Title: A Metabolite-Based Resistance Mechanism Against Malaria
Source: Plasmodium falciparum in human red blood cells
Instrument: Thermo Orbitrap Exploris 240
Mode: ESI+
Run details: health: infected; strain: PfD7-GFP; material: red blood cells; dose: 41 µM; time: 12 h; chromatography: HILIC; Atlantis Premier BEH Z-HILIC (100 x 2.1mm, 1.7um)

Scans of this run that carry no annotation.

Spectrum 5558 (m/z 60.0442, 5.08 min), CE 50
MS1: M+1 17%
60.044 (100%)
43.018 (36%)
42.034 (1%)

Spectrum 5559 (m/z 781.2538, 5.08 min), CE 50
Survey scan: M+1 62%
616.175 (100%)
557.164 (73%)
498.150 (61%)
497.143 (28%)
483.126 (16%)
328.105 (7%)
193.053 (7%)

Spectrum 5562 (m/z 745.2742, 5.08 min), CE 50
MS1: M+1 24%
614.179 (100%)
555.169 (83%)
496.154 (76%)
495.149 (40%)
94.959 (37%)
95.060 (29%)
101.912 (27%)
722.608 (27%)
552.716 (26%)

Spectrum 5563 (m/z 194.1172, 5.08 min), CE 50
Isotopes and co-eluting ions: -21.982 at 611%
135.044 (100%)
194.118 (56%)
52.929 (33%)
50.032 (31%)
50.999 (28%)

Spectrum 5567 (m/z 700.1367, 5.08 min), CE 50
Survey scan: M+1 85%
262.283 (100%)
553.632 (94%)
348.333 (83%)
94.089 (78%)

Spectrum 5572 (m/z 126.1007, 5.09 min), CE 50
126.101 (100%)
109.074 (40%)
99.090 (10%)

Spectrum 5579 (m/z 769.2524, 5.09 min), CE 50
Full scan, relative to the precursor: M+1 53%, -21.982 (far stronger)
521.142 (100%)
594.168 (79%)
656.164 (52%)
638.157 (38%)
294.211 (36%)
263.214 (31%)

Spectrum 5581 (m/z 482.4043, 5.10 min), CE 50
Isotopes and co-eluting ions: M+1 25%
89.060 (100%)
57.070 (41%)
66.419 (41%)
233.334 (40%)
94.548 (38%)
96.844 (36%)
64.256 (36%)

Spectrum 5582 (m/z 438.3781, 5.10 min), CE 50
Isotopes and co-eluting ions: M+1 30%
89.060 (100%)
184.066 (67%)
379.826 (64%)
50.087 (64%)
298.387 (60%)

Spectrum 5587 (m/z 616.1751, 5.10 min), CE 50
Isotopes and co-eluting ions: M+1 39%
616.176 (100%)
498.150 (77%)
557.163 (76%)
497.142 (46%)
483.126 (13%)
482.118 (7%)
468.101 (5%)
496.134 (4%)
481.112 (3%)
467.094 (3%)

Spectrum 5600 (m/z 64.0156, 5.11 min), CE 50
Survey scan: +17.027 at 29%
46.974 (100%)
54.616 (84%)

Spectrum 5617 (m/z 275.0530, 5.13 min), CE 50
67.705 (100%)
57.485 (97%)
109.229 (96%)
253.139 (95%)

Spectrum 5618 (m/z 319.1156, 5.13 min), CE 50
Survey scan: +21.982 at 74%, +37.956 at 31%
154.495 (100%)
148.962 (91%)
142.016 (85%)
65.279 (84%)

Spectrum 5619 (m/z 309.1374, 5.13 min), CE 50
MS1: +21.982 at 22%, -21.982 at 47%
59.049 (100%)
70.724 (70%)
124.021 (66%)
58.383 (66%)
152.467 (65%)
63.734 (65%)
63.229 (62%)
117.413 (62%)

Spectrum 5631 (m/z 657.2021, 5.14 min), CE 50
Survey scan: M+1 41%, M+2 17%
296.052 (100%)
130.920 (95%)
416.826 (95%)
440.852 (84%)

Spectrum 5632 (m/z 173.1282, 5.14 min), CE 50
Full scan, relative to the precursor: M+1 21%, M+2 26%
94.420 (100%)
61.214 (98%)
55.470 (91%)
40.504 (89%)

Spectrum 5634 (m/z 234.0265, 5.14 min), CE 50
79.159 (100%)
77.983 (97%)
149.201 (94%)

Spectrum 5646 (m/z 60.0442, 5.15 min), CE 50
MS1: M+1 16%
60.044 (100%)
43.018 (38%)
42.034 (1%)

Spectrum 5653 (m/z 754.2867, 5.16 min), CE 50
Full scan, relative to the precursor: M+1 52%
616.176 (100%)
557.160 (69%)
498.151 (43%)
497.141 (35%)
115.857 (19%)
385.403 (16%)

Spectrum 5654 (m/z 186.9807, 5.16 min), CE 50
54.163 (100%)
58.483 (97%)
61.829 (97%)
88.554 (88%)
61.603 (88%)
82.720 (86%)

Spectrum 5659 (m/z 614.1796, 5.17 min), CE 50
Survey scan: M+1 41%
614.179 (100%)
555.167 (80%)
496.155 (75%)
495.146 (45%)
481.133 (11%)
480.124 (7%)
311.887 (4%)
308.732 (3%)

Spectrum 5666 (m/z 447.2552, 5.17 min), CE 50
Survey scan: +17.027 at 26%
226.112 (100%)
316.719 (59%)
86.397 (58%)
141.056 (54%)
89.326 (52%)
97.149 (51%)
106.638 (51%)
53.679 (48%)

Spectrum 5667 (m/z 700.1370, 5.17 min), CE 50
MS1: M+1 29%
279.432 (100%)
82.306 (98%)
108.588 (89%)

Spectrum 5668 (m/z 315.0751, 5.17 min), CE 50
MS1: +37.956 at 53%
97.029 (100%)
275.097 (50%)
91.920 (47%)
104.084 (44%)
111.990 (40%)

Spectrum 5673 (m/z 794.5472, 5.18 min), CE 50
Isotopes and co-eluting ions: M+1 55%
495.267 (100%)
439.202 (80%)
551.332 (77%)
327.079 (74%)
607.390 (51%)
383.138 (50%)
86.096 (42%)
175.946 (25%)

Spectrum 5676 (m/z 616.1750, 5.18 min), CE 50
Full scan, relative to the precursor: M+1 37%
616.176 (100%)
498.150 (76%)
557.163 (73%)
497.142 (44%)
483.126 (14%)
482.118 (7%)
468.102 (5%)
496.135 (4%)
481.109 (3%)
467.096 (2%)

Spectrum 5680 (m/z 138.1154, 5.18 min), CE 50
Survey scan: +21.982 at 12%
91.107 (100%)
92.110 (44%)
47.053 (15%)
60.971 (6%)

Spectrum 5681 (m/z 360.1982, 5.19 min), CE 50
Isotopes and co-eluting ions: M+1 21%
91.054 (100%)
84.044 (60%)
76.049 (47%)
347.291 (45%)
268.300 (41%)
258.710 (40%)

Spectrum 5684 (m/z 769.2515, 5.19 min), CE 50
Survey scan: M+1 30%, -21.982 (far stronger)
521.140 (100%)
594.167 (65%)
83.961 (29%)
154.816 (26%)

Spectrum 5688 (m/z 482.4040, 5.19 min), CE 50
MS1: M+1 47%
89.060 (100%)
183.133 (47%)
90.096 (45%)
51.925 (35%)

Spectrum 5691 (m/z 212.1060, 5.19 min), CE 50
58.065 (100%)
168.069 (64%)
173.975 (39%)
114.038 (30%)

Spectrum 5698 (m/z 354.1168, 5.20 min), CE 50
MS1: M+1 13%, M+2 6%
208.846 (100%)
169.097 (94%)
255.224 (84%)
84.044 (82%)
119.956 (76%)

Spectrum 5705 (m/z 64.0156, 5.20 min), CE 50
41.409 (100%)
60.037 (94%)
43.209 (89%)
58.465 (81%)

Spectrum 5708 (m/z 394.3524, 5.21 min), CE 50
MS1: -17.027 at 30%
394.348 (100%)
67.382 (85%)
146.499 (82%)
238.182 (77%)
136.997 (76%)
124.530 (76%)
173.567 (75%)
69.871 (75%)

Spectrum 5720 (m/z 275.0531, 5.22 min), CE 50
222.803 (100%)
90.190 (92%)
102.586 (91%)
163.456 (89%)
76.896 (82%)
60.196 (81%)

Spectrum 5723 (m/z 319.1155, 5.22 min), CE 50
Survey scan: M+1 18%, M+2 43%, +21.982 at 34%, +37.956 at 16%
191.005 (100%)
57.646 (89%)
91.489 (88%)
142.018 (86%)
50.322 (84%)
51.526 (83%)
62.430 (78%)

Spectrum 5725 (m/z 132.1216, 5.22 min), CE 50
86.096 (100%)
44.049 (8%)

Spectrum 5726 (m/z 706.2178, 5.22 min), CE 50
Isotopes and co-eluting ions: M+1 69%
557.160 (100%)
273.080 (64%)
498.150 (61%)
616.177 (56%)
569.451 (56%)
497.137 (55%)

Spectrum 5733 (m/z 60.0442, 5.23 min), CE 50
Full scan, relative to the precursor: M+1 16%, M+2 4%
60.044 (100%)
43.018 (37%)
42.034 (1%)

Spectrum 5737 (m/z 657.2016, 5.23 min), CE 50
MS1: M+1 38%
424.824 (100%)
237.027 (99%)
514.345 (85%)
174.844 (81%)

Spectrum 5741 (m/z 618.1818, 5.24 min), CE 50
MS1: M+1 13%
501.144 (100%)
560.162 (79%)
500.148 (47%)
486.121 (23%)
499.152 (22%)
188.945 (17%)
539.360 (15%)
128.839 (13%)

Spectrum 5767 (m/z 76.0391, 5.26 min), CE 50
76.039 (100%)
61.807 (33%)

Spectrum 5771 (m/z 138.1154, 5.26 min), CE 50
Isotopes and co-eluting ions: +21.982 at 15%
91.107 (100%)
92.110 (33%)
47.053 (22%)
132.982 (10%)

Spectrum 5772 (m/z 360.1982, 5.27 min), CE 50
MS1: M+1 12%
91.054 (100%)
58.065 (47%)
84.044 (46%)
115.049 (30%)
208.083 (28%)

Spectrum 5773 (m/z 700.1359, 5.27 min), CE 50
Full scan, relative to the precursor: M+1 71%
338.334 (100%)
233.083 (96%)
292.903 (92%)
77.903 (88%)
272.165 (87%)

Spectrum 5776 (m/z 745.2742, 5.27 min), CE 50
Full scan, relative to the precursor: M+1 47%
555.165 (100%)
614.184 (99%)
496.156 (90%)
601.515 (55%)
170.115 (50%)
353.405 (47%)

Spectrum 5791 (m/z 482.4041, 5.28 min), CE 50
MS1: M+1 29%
414.841 (100%)
133.086 (90%)
337.846 (89%)
89.060 (88%)

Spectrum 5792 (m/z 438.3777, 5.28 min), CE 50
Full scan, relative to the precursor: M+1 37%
89.060 (100%)
122.170 (91%)
81.317 (84%)
57.168 (81%)
186.661 (79%)

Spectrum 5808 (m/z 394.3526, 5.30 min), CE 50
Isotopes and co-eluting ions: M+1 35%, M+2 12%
140.475 (100%)
162.031 (94%)
336.680 (91%)
51.443 (91%)
85.031 (90%)
83.803 (90%)
57.735 (90%)
166.616 (84%)

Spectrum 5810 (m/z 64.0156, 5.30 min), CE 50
43.495 (100%)

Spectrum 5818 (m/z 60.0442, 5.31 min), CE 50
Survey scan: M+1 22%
60.044 (100%)
43.018 (35%)
42.034 (1%)

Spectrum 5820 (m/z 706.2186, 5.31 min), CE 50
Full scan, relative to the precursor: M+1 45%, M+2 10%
616.177 (100%)
557.158 (67%)
498.149 (65%)
419.670 (31%)

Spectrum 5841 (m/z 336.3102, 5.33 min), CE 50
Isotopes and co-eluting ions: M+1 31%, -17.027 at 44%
152.056 (100%)
121.493 (91%)
84.246 (88%)

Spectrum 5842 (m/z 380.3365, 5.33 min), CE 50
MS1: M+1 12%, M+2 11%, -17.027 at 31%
108.237 (100%)
56.268 (94%)
262.070 (86%)
94.336 (83%)
96.420 (82%)
117.997 (82%)
152.413 (80%)
73.239 (75%)

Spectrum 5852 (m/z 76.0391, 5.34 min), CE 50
76.039 (100%)
58.455 (41%)

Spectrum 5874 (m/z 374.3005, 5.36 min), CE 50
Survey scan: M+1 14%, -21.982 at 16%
95.810 (100%)
241.476 (99%)
155.194 (94%)

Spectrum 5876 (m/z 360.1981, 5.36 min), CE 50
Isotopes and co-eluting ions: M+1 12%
91.054 (100%)
84.045 (41%)
184.174 (41%)

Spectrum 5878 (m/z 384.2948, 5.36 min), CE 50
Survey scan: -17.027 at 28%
59.049 (100%)
177.860 (94%)
243.997 (91%)
80.100 (83%)
80.916 (83%)
92.963 (82%)
83.045 (77%)

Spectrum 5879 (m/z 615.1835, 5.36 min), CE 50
615.183 (100%)
556.171 (87%)
497.155 (71%)
496.152 (62%)
482.131 (28%)
250.109 (19%)
387.956 (18%)
498.144 (17%)
111.909 (17%)
148.962 (16%)

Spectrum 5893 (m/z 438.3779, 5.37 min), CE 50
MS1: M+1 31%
89.060 (100%)
342.654 (92%)
347.665 (73%)
237.044 (62%)

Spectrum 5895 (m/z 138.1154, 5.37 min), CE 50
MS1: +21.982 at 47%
91.107 (100%)
92.110 (33%)
91.113 (18%)
88.990 (15%)

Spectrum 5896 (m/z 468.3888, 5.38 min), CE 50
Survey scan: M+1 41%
191.695 (100%)
89.060 (98%)
59.606 (90%)
248.423 (90%)
172.084 (83%)

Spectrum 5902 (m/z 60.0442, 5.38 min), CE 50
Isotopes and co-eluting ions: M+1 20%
60.044 (100%)
43.018 (35%)
42.034 (1%)
